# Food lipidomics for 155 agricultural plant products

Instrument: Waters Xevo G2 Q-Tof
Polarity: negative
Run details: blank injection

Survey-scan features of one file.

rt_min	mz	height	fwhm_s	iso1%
6.89	124.050	2.9e2	2	-
6.89	697.481	2.4e2	3	-
6.89	154.916	1.6e2	2	-
6.90	123.055	3.1e2	2	-
6.90	120.057	2.7e2	2	-
6.90	357.878	2.6e2	1	-
6.90	148.049	1.9e2	2	-
6.91	255.825	3.1e2	5	-
6.91	696.467	2.4e2	5	-
6.91	223.843	1.8e2	3	-
6.91	119.025	3.2e2	1	-
6.91	146.965	2.5e2	4	-
6.92	142.884	4.9e2	2	-
6.92	137.034	1.4e2	2	-
6.92	182.838	3.1e2	2	-
6.92	127.052	2.1e2	5	-
6.92	110.037	1.7e2	2	-
6.93	261.892	2.8e2	4	-
6.93	181.941	2.1e2	3	-
6.94	670.447	1.7e2	3	-
6.94	123.058	2.8e2	2	-
6.95	322.712	3.8e2	3	-
6.95	693.458	1.7e2	3	-
6.96	297.874	1.4e2	2	-
6.96	286.754	1.3e2	2	-
6.97	693.449	2.0e2	2	-
6.97	127.048	1.8e2	3	-
6.97	134.039	2.2e2	2	-
6.97	299.864	2.4e2	2	-
6.97	121.030	1.6e2	2	-
6.97	106.040	1.6e2	3	-
6.98	263.892	2.0e2	3	-
6.98	148.053	1.7e2	1	-
6.98	224.894	1.2e2	3	-
6.98	670.458	4.8e2	3	-
6.98	697.479	2.9e2	6	-
6.98	696.475	1.7e2	2	-
6.99	136.053	1.6e2	1	-
6.99	672.468	2.8e2	4	-
6.99	106.044	1.8e2	2	-
7.00	320.715	4.0e2	2	-
7.00	130.042	1.8e2	5	-
7.01	124.052	4.8e2	2	-
7.02	110.036	2.2e2	3	-
7.02	160.842	4.2e2	3	-
7.03	162.840	4.0e2	3	-
7.03	673.483	2.5e2	2	-
7.04	216.910	3.1e2	3	-
7.04	148.057	1.8e2	3	-
7.04	121.030	1.6e2	2	-
7.04	174.956	1.5e2	3	-
7.04	187.939	1.5e2	4	-
7.04	146.966	1.4e2	3	-
7.05	299.867	1.2e2	3	-
7.05	144.880	4.5e2	2	-
7.05	669.446	3.6e2	8	-
7.06	672.471	2.6e2	3	-
7.06	695.461	4.7e2	9	-
7.06	122.036	2.7e2	1	-
7.07	137.008	2.9e2	2	-
7.07	216.915	2.3e2	2	-
7.07	693.454	2.1e2	2	-
7.08	169.881	4.1e2	1	-
7.08	125.039	2.8e2	2	-
7.08	160.845	2.1e2	1	-
7.09	134.035	1.9e2	2	-
7.09	137.033	1.8e2	5	-
7.09	324.709	2.6e2	4	-
7.09	734.451	1.4e2	2	-
7.09	127.054	1.5e2	1	-
7.10	261.893	3.0e2	2	-
7.10	148.049	2.1e2	2	-
7.11	696.460	3.1e2	1	-
7.11	216.910	2.7e2	4	-
7.11	320.717	4.8e2	3	-
7.12	693.437	2.2e2	2	-
7.12	181.939	2.1e2	1	-
7.12	146.967	4.7e2	1	-
7.12	494.106	1.2e2	3	-
7.13	124.049	1.6e2	2	-
7.14	672.461	2.9e2	2	-
7.14	669.437	4.5e2	4	-
7.15	318.718	3.2e2	2	-
7.15	164.833	2.1e2	2	-
7.15	106.046	1.9e2	2	-
7.15	136.053	1.9e2	1	-
7.15	694.447	1.7e2	3	-
7.16	160.843	4.4e2	2	-
7.16	187.940	1.9e2	2	-
7.16	430.623	1.3e2	4	-
7.16	160.838	5.0e2	3	-
7.17	124.053	1.4e2	1	-
7.17	133.042	1.2e2	3	-
7.18	324.718	2.3e2	1	-
7.18	188.852	2.1e2	2	-
7.18	123.059	1.3e2	3	-
7.18	263.895	2.9e2	2	-
7.19	221.842	4.8e2	2	-
7.19	199.807	4.2e2	3	-
7.19	324.712	2.6e2	3	-
7.19	167.879	1.5e2	2	-
7.19	697.485	3.4e2	2	-
7.20	260.873	2.3e2	2	-
7.21	259.820	1.9e2	2	-
7.21	107.026	3.7e2	2	-
7.21	257.813	3.1e2	2	-
7.21	672.476	2.1e2	2	-
7.21	187.945	2.2e2	2	-
7.22	160.843	3.1e2	1	-
7.22	670.453	3.9e2	4	-
7.22	255.820	2.2e2	2	-
7.22	112.999	1.8e2	2	-
7.22	150.068	1.6e2	3	-
7.22	793.438	1.3e2	2	-
7.23	187.857	1.8e2	2	-
7.23	162.838	4.8e2	2	-
7.24	320.716	4.6e2	2	-
7.24	142.883	3.8e2	2	-
7.24	257.818	3.4e2	3	-
7.24	123.054	1.8e2	3	-
7.25	130.042	1.7e2	2	-
7.25	324.717	2.5e2	2	-
7.25	223.837	1.8e2	2	-
7.25	428.634	1.4e2	2	-
7.25	139.009	1.2e2	4	-
7.26	696.476	2.3e2	2	-
7.27	106.039	3.5e2	2	-
7.27	123.059	3.2e2	1	-
7.27	137.007	1.7e2	4	-
7.27	255.827	1.9e2	1	-
7.28	110.046	1.8e2	1	-
7.28	223.838	4.2e2	1	-
7.28	142.886	2.2e2	4	-
7.28	261.889	1.5e2	2	-
7.29	324.710	2.6e2	4	-
7.29	696.460	2.2e2	3	-
7.29	286.754	1.9e2	3	-
7.30	219.845	4.4e2	3	-
7.30	142.882	3.4e2	3	-
7.31	318.720	4.2e2	2	-
7.31	174.958	1.8e2	2	-
7.31	324.970	1.3e2	2	-
7.32	320.718	4.8e2	3	-
7.32	255.828	4.1e2	1	-
7.32	261.890	1.9e2	1	-
7.32	124.051	2.4e2	6	-
7.32	231.932	2.0e2	2	-
7.33	669.449	3.6e2	9	-
7.34	146.942	1.4e2	2	-
7.34	107.025	1.8e2	3	-
7.34	110.034	4.6e2	1	-
7.34	146.967	2.4e2	2	-
7.35	136.050	3.1e2	4	-
7.35	162.840	2.9e2	3	-
7.36	106.043	2.4e2	1	-
7.36	123.053	2.1e2	2	-
7.36	187.951	2.1e2	2	-
7.36	169.883	1.2e2	2	-
7.37	144.879	4.5e2	3	-
7.37	320.717	4.2e2	2	-
7.37	255.822	3.3e2	2	-
7.37	182.839	2.4e2	2	-
7.38	144.882	3.6e2	3	-
7.39	142.884	4.0e2	6	-
7.39	106.040	2.3e2	2	-
7.39	257.818	3.0e2	2	-
7.40	288.749	4.7e2	3	-
7.40	697.479	2.0e2	5	-
7.41	162.839	2.9e2	2	-
7.41	137.036	1.6e2	1	-
7.42	261.886	3.3e2	2	-
7.42	735.474	2.7e2	2	-
7.42	221.840	4.6e2	5	-
7.42	194.079	2.2e2	3	-
7.43	144.884	4.8e2	1	-
7.43	148.051	1.8e2	4	-
7.44	199.806	4.4e2	7	-
7.44	162.841	2.6e2	2	-
7.44	142.880	2.5e2	3	-
7.44	223.844	1.7e2	2	-
7.44	226.900	1.4e2	2	-
7.45	695.459	4.7e2	2	-
7.45	157.931	1.7e2	3	-
7.45	320.719	3.8e2	1	-
7.45	137.035	3.4e2	2	-
7.45	211.038	1.5e2	2	-
7.45	160.843	2.5e2	4	-
7.45	187.944	2.3e2	4	-
7.45	139.052	2.1e2	1	-
7.45	136.048	1.3e2	1	-
7.46	318.715	2.4e2	2	-
7.46	669.456	3.8e2	3	-
7.46	154.918	1.7e2	3	-
7.46	146.965	1.1e2	1	-
7.47	106.040	4.3e2	1	-
7.47	123.052	3.0e2	2	-
7.47	428.628	1.9e2	2	-
7.47	324.712	2.9e2	2	-
7.49	257.818	4.1e2	1	-
7.49	263.896	2.4e2	3	-
7.49	137.009	1.4e2	2	-
7.49	492.111	1.3e2	2	-
7.50	693.449	2.1e2	3	-
7.50	432.617	1.5e2	2	-
7.51	695.458	4.4e2	2	-
7.51	151.050	2.6e2	2	-
7.51	127.052	1.8e2	3	-
7.52	221.842	4.5e2	9	-
7.52	181.943	3.3e2	1	-
7.52	130.041	1.5e2	2	-
7.52	696.474	2.2e2	2	-
7.52	216.912	4.2e2	1	-
7.52	199.805	3.5e2	4	-
7.52	124.056	1.8e2	2	-
7.53	106.043	2.5e2	3	-
7.53	119.946	1.7e2	2	-
7.54	146.965	3.1e2	3	-
7.54	160.842	2.7e2	3	-
7.54	697.475	2.0e2	4	-
7.55	182.838	3.2e2	2	-
7.55	142.881	2.8e2	4	-
7.55	261.891	3.5e2	2	-
7.55	199.808	3.6e2	1	-
7.55	139.009	2.7e2	1	-
7.56	141.871	1.4e2	2	-
7.56	134.033	2.1e2	2	-
7.56	255.819	2.0e2	1	-
7.57	318.716	2.9e2	1	-
7.57	146.880	2.0e2	2	-
7.58	216.909	4.5e2	3	-
7.58	162.840	3.6e2	2	-
7.58	167.876	1.5e2	2	-
7.58	182.835	4.9e2	1	-
7.58	231.929	1.8e2	3	-
7.58	130.041	1.2e2	4	-
7.59	181.939	2.2e2	2	-
7.59	146.876	1.6e2	2	-
7.60	696.467	1.9e2	3	-
7.60	223.835	2.6e2	2	-
7.60	157.928	1.7e2	3	-
7.60	199.805	3.7e2	1	-
7.60	122.038	2.2e2	1	-
7.60	142.884	2.2e2	2	-
7.61	174.954	2.1e2	1	-
7.62	320.713	2.7e2	3	-
7.62	162.839	2.6e2	7	-
7.62	231.935	2.2e2	1	-
7.62	162.891	1.3e2	2	-
7.62	125.041	1.1e2	2	-
7.62	106.038	3.4e2	2	-
7.62	187.942	2.0e2	2	-
7.62	672.488	4.9e2	1	-
7.62	669.448	3.5e2	3	-
7.63	199.802	4.9e2	3	-
7.63	146.964	2.8e2	1	-
7.63	107.027	2.0e2	3	-
7.63	167.882	1.5e2	2	-
7.64	259.817	1.6e2	1	-
7.64	123.055	2.1e2	3	-
7.64	119.948	1.8e2	2	-
7.65	139.049	4.1e2	2	-
7.65	199.809	4.1e2	3	-
7.65	160.842	2.7e2	2	-
7.65	146.963	4.2e2	1	-
7.65	110.044	3.1e2	2	-
7.66	257.818	3.2e2	4	-
7.66	485.286	2.5e2	1	-
7.66	134.035	2.1e2	3	-
7.66	672.463	4.6e2	2	-
7.66	137.010	1.8e2	2	-
7.67	138.018	2.4e2	2	-
7.67	492.101	1.4e2	3	-
7.67	164.835	1.1e2	4	-
7.67	106.042	2.8e2	3	-
7.68	174.954	3.3e2	2	-
7.68	110.040	1.4e2	2	-
7.69	181.941	2.0e2	2	-
7.69	282.917	1.8e2	2	-
7.70	142.882	3.8e2	6	-
7.70	137.034	1.3e2	2	-
7.70	255.820	3.1e2	2	-
7.71	695.467	3.9e2	4	-
7.71	485.277	1.4e2	2	-
7.71	261.892	3.1e2	2	-
7.72	142.885	3.2e2	5	-
7.72	146.964	2.9e2	7	-
7.74	160.842	4.1e2	2	-
7.74	107.025	1.9e2	4	-
7.74	187.944	2.2e2	4	-
7.74	672.474	2.6e2	2	-
7.74	121.028	1.6e2	4	-
7.75	124.051	2.8e2	3	-
7.75	136.049	2.1e2	1	-
7.76	142.882	4.6e2	2	-
7.76	121.038	2.9e2	1	-
7.76	669.436	2.2e2	2	-
7.76	324.715	3.4e2	2	-
7.77	697.472	1.6e2	4	-
7.78	257.821	2.5e2	1	-
7.78	399.925	2.3e2	2	-
7.78	134.037	2.2e2	2	-
7.78	758.465	1.4e2	2	-
7.79	672.467	2.3e2	1	-
7.79	430.627	1.7e2	2	-
7.79	122.037	1.5e2	3	-
7.80	169.874	3.6e2	2	-
7.80	137.034	2.3e2	2	-
7.80	106.039	3.7e2	1	-
7.81	695.460	4.9e2	2	-
7.81	669.443	2.7e2	2	-
7.81	201.958	1.7e2	2	-
7.81	182.836	3.4e2	7	-
7.81	148.054	2.0e2	2	-
7.81	127.051	1.6e2	2	-
7.82	696.468	3.2e2	1	-
7.83	199.802	2.3e2	4	-
7.83	221.840	4.7e2	1	-
7.83	216.911	3.8e2	3	-
7.83	672.451	2.8e2	2	-
7.85	324.705	2.7e2	1	-
7.86	221.843	4.1e2	4	-
7.86	259.814	2.0e2	1	-
7.86	146.968	2.6e2	4	-
7.86	124.050	2.0e2	4	-
7.86	112.998	1.9e2	2	-
7.86	669.448	3.7e2	3	-
7.86	123.057	3.2e2	2	-
7.87	255.824	2.7e2	2	-
7.87	223.837	2.1e2	1	-
7.88	146.876	2.4e2	1	-
7.88	202.936	1.9e2	2	-
7.88	324.716	2.1e2	2	-
7.89	169.877	1.6e2	1	-
7.89	430.634	1.1e2	5	-
7.89	320.717	4.7e2	4	-
7.89	693.444	2.2e2	2	-
7.89	106.039	2.6e2	4	-
7.89	148.051	1.4e2	1	-
7.90	142.881	4.3e2	2	-
7.90	255.821	3.1e2	2	-
7.91	199.806	3.9e2	3	-
7.91	697.473	3.6e2	2	-
7.91	157.932	3.4e2	2	-
7.91	150.066	2.1e2	2	-
7.91	106.044	1.8e2	4	-
7.91	318.717	1.5e2	2	-
7.91	286.754	1.2e2	4	-
7.92	127.053	2.2e2	2	-
7.92	160.842	2.7e2	3	-
7.92	216.909	2.4e2	3	-
7.93	123.053	2.8e2	2	-
7.93	181.933	1.5e2	3	-
7.93	146.962	4.6e2	1	-
7.93	148.048	1.8e2	2	-
7.93	691.423	1.4e2	2	-
7.93	226.895	1.2e2	2	-
7.94	769.423	2.1e2	2	-
7.94	164.078	1.5e2	1	-
7.94	286.754	1.2e2	4	-
7.94	236.868	1.1e2	2	-
7.95	672.457	2.3e2	2	-
7.95	144.881	3.7e2	9	-
7.95	693.451	2.6e2	3	63
7.95	167.879	1.3e2	2	-
7.96	139.007	2.8e2	2	-
7.96	123.059	2.2e2	2	-
7.96	137.011	1.9e2	4	-
7.96	146.877	1.7e2	3	-
7.96	257.821	2.4e2	4	-
7.96	670.446	2.2e2	2	-
7.97	199.803	3.3e2	4	-
7.97	793.431	1.2e2	1	-
7.97	221.842	3.7e2	2	-
7.97	164.839	2.7e2	2	-
7.97	124.050	2.4e2	1	-
7.97	324.711	1.9e2	3	-
7.98	110.036	1.6e2	1	-
7.99	160.841	2.5e2	2	-
7.99	485.286	1.4e2	1	-
7.99	106.039	2.8e2	2	-
7.99	169.880	1.4e2	3	-
7.99	187.941	1.2e2	2	-
7.99	672.481	1.3e2	3	-
8.00	669.441	4.4e2	4	-
8.00	146.966	2.3e2	4	-
8.00	106.041	2.2e2	1	-
8.00	123.059	1.1e2	1	-
8.00	164.838	3.0e2	1	-
8.00	123.054	1.9e2	2	-
8.00	201.949	1.3e2	2	-
8.01	261.893	2.4e2	2	-
8.01	492.103	1.3e2	3	-
8.02	263.882	2.3e2	1	-
8.02	693.439	2.1e2	3	-
8.03	224.895	4.1e2	1	-
8.03	199.805	3.7e2	1	-
8.03	127.051	2.8e2	1	-
8.03	324.711	2.4e2	1	-
8.04	318.718	2.0e2	1	-
8.04	672.462	1.9e2	2	-
